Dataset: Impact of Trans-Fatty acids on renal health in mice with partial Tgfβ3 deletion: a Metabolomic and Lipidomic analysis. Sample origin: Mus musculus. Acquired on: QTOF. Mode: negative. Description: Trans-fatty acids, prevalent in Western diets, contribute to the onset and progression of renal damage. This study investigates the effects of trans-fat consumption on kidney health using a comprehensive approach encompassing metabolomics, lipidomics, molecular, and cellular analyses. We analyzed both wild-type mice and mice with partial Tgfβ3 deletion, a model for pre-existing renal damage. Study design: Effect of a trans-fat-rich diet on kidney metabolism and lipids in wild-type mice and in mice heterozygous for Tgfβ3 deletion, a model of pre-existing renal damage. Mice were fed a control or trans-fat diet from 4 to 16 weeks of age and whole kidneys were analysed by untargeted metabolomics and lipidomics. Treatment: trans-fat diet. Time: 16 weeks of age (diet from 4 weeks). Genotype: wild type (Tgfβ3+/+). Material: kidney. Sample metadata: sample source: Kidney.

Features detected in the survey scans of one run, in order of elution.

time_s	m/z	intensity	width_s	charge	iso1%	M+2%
1718	136.863	1.9e3	356	-	-	-
1718	339.875	1.6e3	360	-	-	-
1718	384.863	1.5e3	363	-	-	-
1718	194.951	1.0e3	50	-	-	-
1719	418.847	1.3e3	237	-	-	-
1719	466.828	1.3e3	85	-	-	-
1720	233.930	1.3e3	15	-	-	-
1720	141.888	1.2e3	63	-	-	-
1720	116.928	1.1e3	94	-	-	-
1720	604.800	9.9e2	10	-	-	-
1720	56.944	9.8e2	18	-	-	-
1721	592.834	1.4e3	591	-	-	-
1721	365.889	1.4e3	89	-	-	-
1721	128.933	1.2e3	68	-	-	-
1721	117.936	1.1e3	55	-	-	-
1721	91.022	1.1e3	12	-	-	-
1721	390.874	1.0e3	38	-	-	-
1722	352.924	1.0e3	51	-	-	-
1722	520.907	9.6e2	10	-	-	-
1723	178.951	1.8e3	234	-	-	-
1723	233.945	1.2e3	22	-	-	-
1723	200.987	1.1e3	17	-	-	-
1723	344.862	9.8e2	8	-	-	-
1724	462.879	1.9e3	541	-	-	-
1725	421.840	1.8e3	693	-	-	-
1725	61.989	1.1e3	24	-	-	-
1725	294.884	1.1e3	26	-	-	-
1725	900.948	1.0e3	56	-	-	-
1725	184.921	1.0e3	87	-	-	-
1725	157.931	9.8e2	52	-	-	-
1726	622.774	9.5e2	41	-	-	-
1727	470.839	1.1e3	35	-	-	-
1727	508.872	1.0e3	11	-	-	-
1727	147.893	9.7e2	14	-	-	-
1728	484.827	1.1e3	66	-	-	-
1728	137.873	1.0e3	69	-	-	-
1728	788.945	1.0e3	28	-	-	-
1729	278.908	1.1e3	12	-	-	-
1729	239.947	1.0e3	49	-	-	-
1729	371.901	9.7e2	14	-	-	-
